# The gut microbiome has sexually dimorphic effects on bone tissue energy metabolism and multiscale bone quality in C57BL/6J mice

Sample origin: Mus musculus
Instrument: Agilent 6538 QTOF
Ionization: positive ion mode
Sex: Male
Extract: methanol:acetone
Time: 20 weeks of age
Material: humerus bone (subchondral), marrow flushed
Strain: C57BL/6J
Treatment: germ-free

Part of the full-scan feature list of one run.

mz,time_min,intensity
116.970,10.77,9.8e2
102.007,10.77,8.6e2
100.928,10.79,2.4e3
1243.960,10.79,9.5e2
282.897,10.81,8.2e2
143.995,10.84,3.7e3
123.054,10.84,1.6e3
161.101,10.84,1.3e3
144.990,10.84,1.1e3
124.253,10.84,8.4e2
172.856,10.86,1.7e3
134.887,10.88,1.3e3
215.083,10.88,1.2e3
324.886,10.88,8.2e2
172.089,10.90,1.1e3
122.080,10.90,1.0e3
113.939,10.93,2.1e3
220.932,10.93,1.1e3
120.078,10.95,1.3e3
215.119,10.95,1.2e3
273.891,10.95,8.7e2
126.997,10.97,2.2e3
243.936,10.97,1.5e3
193.972,10.97,1.4e3
161.981,10.97,1.4e3
221.874,10.97,1.3e3
102.127,11.00,2.3e3
161.977,11.00,1.8e3
214.838,11.00,1.3e3
319.219,11.00,1.1e3
110.956,11.02,1.5e3
289.119,11.02,1.2e3
126.089,11.04,1.4e3
285.271,11.06,1.6e3
197.910,11.06,1.5e3
1559.907,11.06,1.4e3
132.099,11.06,1.2e3
220.875,11.09,1.4e3
197.915,11.09,1.3e3
305.148,11.11,1.6e3
161.101,11.11,1.0e3
132.063,11.13,1.0e3
102.088,11.13,9.5e2
124.237,11.13,7.6e2
134.891,11.15,2.1e3
285.276,11.15,1.8e3
193.928,11.15,1.2e3
124.276,11.15,7.3e2
143.995,11.18,3.3e3
115.956,11.18,3.1e3
200.852,11.18,1.6e3
158.972,11.18,1.4e3
282.902,11.18,1.4e3
137.106,11.20,4.1e3
141.933,11.20,1.4e3
110.056,11.20,9.0e2
116.970,11.22,9.4e2
215.119,11.24,1.5e3
172.856,11.24,1.5e3
113.935,11.24,1.4e3
179.904,11.24,1.2e3
265.881,11.24,7.7e2
288.918,11.27,1.9e3
102.940,11.27,1.4e3
194.903,11.27,1.0e3
124.183,11.27,7.9e2
184.883,11.29,4.2e3
214.136,11.29,1.9e3
226.152,11.29,1.8e3
174.874,11.29,1.6e3
158.946,11.29,1.1e3
100.928,11.31,1.7e3
215.083,11.31,1.2e3
305.154,11.34,2.2e3
130.998,11.34,2.0e3
289.119,11.34,1.0e3
137.102,11.38,3.9e3
141.953,11.38,3.0e3
113.939,11.38,1.5e3
197.910,11.38,1.4e3
148.906,11.38,1.0e3
100.939,11.40,1.3e3
243.882,11.40,9.0e2
128.948,11.43,1.6e3
166.128,11.45,1.6e3
126.062,11.45,1.2e3
140.915,11.47,1.4e3
204.884,11.49,2.0e3
240.839,11.52,1.2e3
193.967,11.52,9.3e2
124.183,11.52,7.4e2
197.886,11.59,1.3e3
102.053,11.59,1.1e3
124.175,11.59,8.9e2
1521.955,11.61,1.1e3
120.964,11.63,2.6e3
125.960,11.63,1.7e3
324.886,11.63,1.1e3
239.234,11.63,1.1e3
295.188,11.63,1.1e3
